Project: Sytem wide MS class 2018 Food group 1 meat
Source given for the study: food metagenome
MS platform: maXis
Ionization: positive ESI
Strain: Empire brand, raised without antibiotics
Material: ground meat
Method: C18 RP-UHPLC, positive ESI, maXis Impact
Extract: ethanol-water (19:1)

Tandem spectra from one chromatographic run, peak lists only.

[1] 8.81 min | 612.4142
612.4149 / 100%
351.2348 / 4%

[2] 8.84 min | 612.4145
612.4123 / 100%
301.2096 / 6%

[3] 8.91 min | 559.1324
559.1345 / 100%
357.0677 / 7%
302.2169 / 6%
301.2137 / 17%
301.0583 / 9%
285.0101 / 7%
225.0564 / 9%

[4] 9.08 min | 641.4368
641.4369 / 100%

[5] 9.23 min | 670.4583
670.8954 / 5%
670.4560 / 100%

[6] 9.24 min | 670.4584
670.4577 / 100%

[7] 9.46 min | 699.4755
699.4769 / 100%

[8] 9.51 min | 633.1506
633.1503 / 100%
356.0724 / 4%

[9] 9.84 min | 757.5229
757.5176 / 100%
754.5800 / 4%
365.3006 / 6%
337.2761 / 5%
184.0722 / 39%
146.9834 / 4%

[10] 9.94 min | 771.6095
771.6135 / 6%
769.5789 / 5%
768.5789 / 13%
767.5728 / 3%
710.5040 / 3%
709.5105 / 16%
708.4991 / 5%
584.5280 / 3%
226.9536 / 6%
216.9214 / 4%
195.0034 / 3%
185.0794 / 7%
184.0739 / 100%
146.9835 / 10%
86.0973 / 4%

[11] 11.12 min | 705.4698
639.4849 / 17%
638.4849 / 54%
637.4811 / 100%
317.8766 / 8%
295.8965 / 4%
226.9506 / 10%
216.9246 / 5%
200.9514 / 5%
158.9650 / 4%
90.9748 / 6%

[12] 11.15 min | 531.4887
531.4882 / 100%
226.9532 / 6%
158.9651 / 12%
90.9771 / 5%

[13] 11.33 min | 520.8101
283.2863 / 6%
282.2785 / 14%
265.2706 / 29%
264.2692 / 100%
252.2685 / 11%
226.9539 / 5%
216.9212 / 6%
158.9617 / 7%
90.9776 / 5%

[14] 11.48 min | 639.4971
639.4981 / 100%
200.9496 / 5%

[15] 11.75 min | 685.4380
685.4385 / 100%

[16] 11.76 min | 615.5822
615.5821 / 100%
613.5505 / 3%

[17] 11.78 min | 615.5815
615.5812 / 100%

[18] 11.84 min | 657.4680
591.4966 / 9%
590.4844 / 46%
589.4804 / 100%
226.9518 / 12%
216.9208 / 9%
158.9641 / 11%

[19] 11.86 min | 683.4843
617.5026 / 11%
616.4986 / 52%
615.5829 / 6%
615.4969 / 100%
295.8966 / 3%

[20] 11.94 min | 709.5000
706.1268 / 3%
643.5179 / 13%
642.5168 / 48%
641.5118 / 100%

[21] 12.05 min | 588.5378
588.5385 / 100%
216.9247 / 6%

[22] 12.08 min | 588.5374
588.5372 / 100%
585.5276 / 4%
226.9538 / 6%
90.9759 / 5%

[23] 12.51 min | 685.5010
619.5215 / 7%
618.5172 / 49%
617.5143 / 100%

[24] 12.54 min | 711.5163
645.5288 / 12%
644.5334 / 51%
643.5283 / 100%
90.9794 / 4%

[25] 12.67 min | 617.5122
617.5123 / 100%
615.5839 / 68%
558.0173 / 17%
540.0092 / 43%
477.9939 / 14%

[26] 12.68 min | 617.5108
617.5110 / 100%
615.5825 / 79%
558.0132 / 28%
540.0077 / 59%
477.9824 / 16%
413.9784 / 15%

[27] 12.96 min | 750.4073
712.3840 / 13%
711.3867 / 48%
710.3835 / 46%
709.3818 / 100%

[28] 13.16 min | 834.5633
768.5773 / 3%
767.5764 / 11%
766.5746 / 12%
708.4931 / 4%
707.5017 / 10%
624.8576 / 3%
566.8859 / 6%
498.9023 / 11%
430.9125 / 35%
362.9265 / 50%
352.9116 / 3%
294.9377 / 10%
227.9556 / 4%
226.9508 / 100%
200.9501 / 3%
158.9645 / 15%
146.9788 / 3%
90.9770 / 5%
